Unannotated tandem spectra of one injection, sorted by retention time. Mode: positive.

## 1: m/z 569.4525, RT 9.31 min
mz | RelativeIntensity
----- | -----
144.0823 | 29
326.3070 | 16
375.2492 | 45
424.3939 | 32
426.4109 | 49
427.4153 | 19
455.2148 | 78
456.2202 | 14
567.3420 | 100
567.4687 | 20

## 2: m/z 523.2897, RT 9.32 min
mz | RelativeIntensity
----- | -----
135.1173 | 13
142.9421 | 21
245.1558 | 14
270.3188 | 16
331.2271 | 24
411.1902 | 100
412.1928 | 15
520.3334 | 13
521.3281 | 32
521.3828 | 14

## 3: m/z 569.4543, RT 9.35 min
mz | RelativeIntensity
----- | -----
144.0812 | 30
375.2492 | 19
426.4103 | 44
427.4117 | 12
428.4031 | 11
456.2205 | 13
540.3638 | 7
567.3415 | 100
567.4004 | 10
567.4637 | 19

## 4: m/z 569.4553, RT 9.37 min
mz | RelativeIntensity
----- | -----
144.0802 | 99
226.9529 | 24
375.2491 | 55
376.2589 | 29
426.4106 | 100
427.4110 | 59
428.4164 | 17
455.2158 | 51
567.3405 | 95
567.4635 | 24

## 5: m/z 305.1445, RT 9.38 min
mz | RelativeIntensity
----- | -----
88.1148 | 78
149.0272 | 85
172.1113 | 76
212.2406 | 70
238.9016 | 78
242.1515 | 70
294.2166 | 100
303.1027 | 91

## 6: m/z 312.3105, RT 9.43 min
mz | RelativeIntensity
----- | -----
135.9185 | 39
143.0346 | 100
156.8453 | 54
214.0681 | 54
226.9541 | 45
273.3026 | 38
282.9297 | 52
310.1360 | 38
310.3106 | 41

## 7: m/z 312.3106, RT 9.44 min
mz | RelativeIntensity
----- | -----
90.9771 | 36
143.0299 | 37
226.9512 | 35
239.1447 | 35
240.1521 | 36
245.0962 | 66
260.9117 | 35
282.7025 | 34
310.2048 | 37
310.3071 | 100

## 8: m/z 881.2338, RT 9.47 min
mz | RelativeIntensity
----- | -----
116.0539 | 2
172.1162 | 21
173.1194 | 4
288.0320 | 3
471.1060 | 100
472.1079 | 30
473.1027 | 70
474.1041 | 15
475.1018 | 12
476.0985 | 3

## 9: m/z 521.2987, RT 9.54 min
mz | RelativeIntensity
----- | -----
142.9380 | 100
331.2213 | 51
411.1900 | 89
412.1963 | 37
413.1918 | 37
441.2908 | 33
455.3073 | 32
518.3649 | 32
518.8436 | 42
519.2493 | 34

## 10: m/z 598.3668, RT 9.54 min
mz | RelativeIntensity
----- | -----
133.1030 | 26
187.9855 | 25
269.0298 | 25
286.1498 | 27
325.3235 | 25
554.3082 | 23
587.9236 | 33
595.3781 | 100
595.9105 | 30
596.3809 | 23

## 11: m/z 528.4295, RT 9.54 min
mz | RelativeIntensity
----- | -----
105.0705 | 50
203.1782 | 40
315.2390 | 39
325.0736 | 39
333.1677 | 38
390.2749 | 42
424.3924 | 46
519.8929 | 40
525.2935 | 86
526.4377 | 100

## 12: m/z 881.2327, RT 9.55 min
mz | RelativeIntensity
----- | -----
116.0517 | 8
172.1155 | 28
173.1163 | 11
226.9524 | 7
268.0304 | 8
471.1024 | 100
472.1073 | 23
473.1022 | 71
474.1046 | 18
475.1028 | 9

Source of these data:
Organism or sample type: Cyanobacteria
Mass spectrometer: maXis
Preparation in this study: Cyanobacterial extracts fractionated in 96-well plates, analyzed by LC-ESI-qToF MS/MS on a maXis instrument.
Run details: method: LC-ESI-qToF MS/MS, maXis
Dataset: Cyanobacteria
